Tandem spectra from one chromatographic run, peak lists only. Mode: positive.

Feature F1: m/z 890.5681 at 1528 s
m/z 259.3074 : 4; 283.0794 : 7; 287.0030 : 8; 505.2612 : 13; 506.3165 : 19; 507.1767 : 4; 548.6195 : 13; 609.6238 : 12; 611.3586 : 5; 612.5298 : 4; 620.6306 : 4; 630.7020 : 11; 631.6859 : 18; 671.5229 : 4; 705.5358 : 13; 710.7304 : 4; 754.5420 : 5; 761.3517 : 11; 817.4334 : 8; 818.6290 : 5; 834.6230 : 21; 844.6624 : 4; 854.8041 : 14; 855.6076 : 6; 861.6837 : 9; 872.6016 : 100; 873.5366 : 25; 882.0079 : 4.

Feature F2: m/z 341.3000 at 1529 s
m/z 81.0787 : 16; 83.1092 : 12; 85.1133 : 7; 95.0816 : 22; 97.0994 : 22; 99.1067 : 3; 109.0934 : 17; 111.0894 : 13; 121.1226 : 3; 123.0928 : 17; 125.0857 : 5; 135.0803 : 3; 137.0705 : 12; 149.0912 : 3; 151.0938 : 6; 153.1763 : 3; 165.1414 : 5; 177.1087 : 3; 247.2235 : 3; 248.2195 : 9; 249.2406 : 13; 265.2497 : 6; 266.2517 : 17; 267.2502 : 52; 284.1588 : 7; 285.2447 : 100; 323.3152 : 9; 341.3009 : 67.

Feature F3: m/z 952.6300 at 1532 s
m/z 601.4329 : 2; 693.3910 : 3; 710.3663 : 11; 711.4348 : 20; 748.4429 : 5; 749.4117 : 11; 765.5995 : 4; 766.4658 : 29; 767.4211 : 67; 804.5214 : 7; 805.4947 : 30; 821.5154 : 5; 822.4816 : 31; 823.4876 : 100; 824.4429 : 2; 860.6248 : 2; 861.6009 : 9; 878.9747 : 5; 879.6916 : 13; 917.6240 : 15; 934.7377 : 6; 935.7742 : 3; 952.6183 : 7.

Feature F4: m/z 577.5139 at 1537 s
m/z 121.0221 : 2; 123.0676 : 2; 125.0433 : 1; 135.0392 : 3; 137.0754 : 2; 149.1561 : 2; 151.0956 : 2; 163.1516 : 2; 165.0898 : 2; 177.2040 : 1; 191.0990 : 1; 221.1933 : 2; 237.2377 : 1; 239.1852 : 18; 247.1967 : 8; 265.2247 : 33; 295.3036 : 1; 297.3290 : 1; 303.2047 : 1; 321.2628 : 14; 503.4881 : 8; 518.3425 : 1; 521.4055 : 2; 547.3521 : 1; 559.4113 : 4; 560.3757 : 1; 577.5223 : 100.

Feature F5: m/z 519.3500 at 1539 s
m/z 331.1434 : 9; 332.1465 : 21; 333.1493 : 10; 387.2048 : 31; 388.2083 : 100; 389.2115 : 82; 405.2153 : 7; 406.2188 : 34; 407.2217 : 29; 419.2313 : 5; 443.2672 : 8; 444.2706 : 48; 445.2739 : 57; 461.2774 : 5; 462.2808 : 39; 463.2853 : 47; 483.3752 : 2; 500.3294 : 3; 501.3358 : 4; 519.3500 : 23.

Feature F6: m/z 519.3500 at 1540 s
m/z 388.2350 : 3; 406.2617 : 4; 443.3321 : 2; 444.3194 : 13; 445.3297 : 3; 461.4001 : 16; 462.3092 : 100; 463.2285 : 25; 500.3562 : 8; 501.3498 : 2.

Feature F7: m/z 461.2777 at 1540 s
m/z 331.1405 : 3; 387.1838 : 24; 405.2041 : 100; 443.2488 : 20.

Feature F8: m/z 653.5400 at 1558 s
m/z 145.0231 : 11; 157.0367 : 10; 159.0477 : 13; 169.0350 : 11; 171.0554 : 13; 173.0599 : 10; 183.0617 : 12; 185.0729 : 12; 197.0665 : 9; 199.0869 : 12; 201.1016 : 12; 211.0746 : 11; 213.0928 : 12; 225.0847 : 9; 267.1911 : 13; 268.1985 : 10; 293.1587 : 10; 339.2476 : 11; 341.2735 : 86; 342.2774 : 100; 343.2573 : 20; 367.2478 : 13; 368.2215 : 22; 369.2367 : 10; 371.3291 : 12; 597.3723 : 12; 635.4535 : 10; 653.5457 : 61.

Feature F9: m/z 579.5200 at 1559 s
m/z 135.0964 : 5; 136.0904 : 4; 137.0527 : 4; 149.1536 : 4; 151.1484 : 5; 237.1829 : 8; 238.1838 : 9; 239.1984 : 20; 240.1898 : 21; 241.2429 : 8; 247.2356 : 6; 248.1958 : 9; 249.1812 : 5; 265.2007 : 32; 266.2190 : 38; 267.2161 : 20; 268.2518 : 5; 270.2402 : 100; 271.2283 : 4; 321.2678 : 6; 322.2480 : 9; 323.3172 : 8; 337.2483 : 7; 504.5212 : 4; 505.5854 : 13; 523.3483 : 15; 561.4466 : 25; 562.4619 : 41.

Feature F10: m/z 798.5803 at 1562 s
m/z 184.0297 : 5; 459.2544 : 9; 460.2590 : 10; 599.5302 : 77; 613.5599 : 100; 657.5355 : 4; 762.6048 : 2; 780.5582 : 24; 781.5173 : 3.

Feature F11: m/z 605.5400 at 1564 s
m/z 135.0591 : 9; 136.0293 : 4; 137.0393 : 4; 149.0665 : 7; 150.0479 : 3; 151.0647 : 5; 153.0553 : 3; 163.0521 : 5; 164.0772 : 3; 165.1513 : 5; 177.0905 : 3; 247.1931 : 19; 248.1743 : 17; 249.2103 : 5; 265.1995 : 100; 266.2051 : 87; 267.2095 : 27; 292.2271 : 2; 321.2519 : 21; 322.2373 : 23; 323.2427 : 9; 348.2296 : 5; 529.4849 : 3; 530.5060 : 21; 531.5024 : 19; 548.5044 : 5; 549.4158 : 9; 587.4352 : 12.

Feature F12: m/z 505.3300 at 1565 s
m/z 392.1883 : 4; 393.2022 : 6; 405.2491 : 2; 447.2964 : 4; 448.2845 : 37; 449.2459 : 100; 449.8940 : 4; 461.2837 : 2; 469.2735 : 14.

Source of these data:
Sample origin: Homo sapiens
MS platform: LTQ Orbitrap Velos
Preparation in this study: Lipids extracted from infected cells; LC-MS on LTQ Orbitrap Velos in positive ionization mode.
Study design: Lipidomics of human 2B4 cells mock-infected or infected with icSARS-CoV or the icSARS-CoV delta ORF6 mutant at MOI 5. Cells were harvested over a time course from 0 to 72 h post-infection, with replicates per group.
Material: cells
Strain: 2B4
Time: 0 h post-infection
Treatment: icSARS-CoV delta ORF6 mutant infection
Method: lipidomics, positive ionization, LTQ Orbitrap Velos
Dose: MOI 5
Project: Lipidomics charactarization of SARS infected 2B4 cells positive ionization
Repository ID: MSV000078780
